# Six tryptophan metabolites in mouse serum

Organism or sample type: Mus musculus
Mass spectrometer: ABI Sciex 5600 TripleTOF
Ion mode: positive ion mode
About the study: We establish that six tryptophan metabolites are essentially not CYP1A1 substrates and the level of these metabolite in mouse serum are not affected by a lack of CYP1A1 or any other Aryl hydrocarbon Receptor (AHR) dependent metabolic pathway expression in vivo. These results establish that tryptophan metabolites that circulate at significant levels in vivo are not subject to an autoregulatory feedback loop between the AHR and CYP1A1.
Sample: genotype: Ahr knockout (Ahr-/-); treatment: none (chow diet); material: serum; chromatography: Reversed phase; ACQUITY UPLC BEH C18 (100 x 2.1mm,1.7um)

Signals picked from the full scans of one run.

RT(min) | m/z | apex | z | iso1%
10.23 | 255.159 | 2.6e2 | - | -
10.23 | 53.013 | 1.4e2 | - | -
10.23 | 156.965 | 1.1e2 | - | -
10.23 | 69.993 | 1.1e2 | - | -
10.28 | 383.203 | 9.5e2 | - | -
10.36 | 244.191 | 1.2e3 | - | -
10.36 | 273.169 | 4.4e2 | - | -
10.40 | 972.585 | 1.2e3 | 3 | 205
10.40 | 361.186 | 1.2e3 | - | -
10.40 | 976.913 | 1.0e3 | - | -
10.40 | 988.934 | 9.8e2 | - | -
10.40 | 384.171 | 8.9e2 | - | -
10.40 | 974.267 | 7.6e2 | - | -
10.40 | 982.902 | 4.2e2 | - | -
10.40 | 986.341 | 3.2e2 | - | -
10.40 | 478.266 | 3.2e2 | - | -
10.40 | 980.460 | 2.5e2 | - | -
10.45 | 975.247 | 1.3e3 | - | -
10.45 | 975.137 | 1.2e3 | - | -
10.45 | 976.690 | 1.2e3 | - | -
10.45 | 873.230 | 1.2e3 | - | -
10.45 | 976.577 | 1.2e3 | - | -
10.45 | 873.929 | 1.1e3 | - | -
10.45 | 975.471 | 1.0e3 | 3 | 97
10.45 | 975.588 | 9.0e2 | - | -
10.45 | 975.027 | 8.4e2 | 3 | 89
10.45 | 977.020 | 7.3e2 | 1 | 55
10.45 | 980.912 | 6.2e2 | - | -
10.45 | 978.692 | 5.6e2 | - | -
10.45 | 981.470 | 5.5e2 | 1 | 94
10.45 | 977.795 | 5.2e2 | - | -
10.45 | 981.019 | 4.9e2 | - | -
10.45 | 987.350 | 4.4e2 | - | -
10.45 | 980.250 | 4.4e2 | - | -
10.45 | 980.354 | 4.0e2 | - | -
10.45 | 875.331 | 3.9e2 | - | -
10.45 | 981.575 | 3.5e2 | - | -
10.45 | 979.139 | 3.5e2 | 3 | 101
10.45 | 991.375 | 3.3e2 | - | -
10.45 | 987.029 | 2.9e2 | - | -
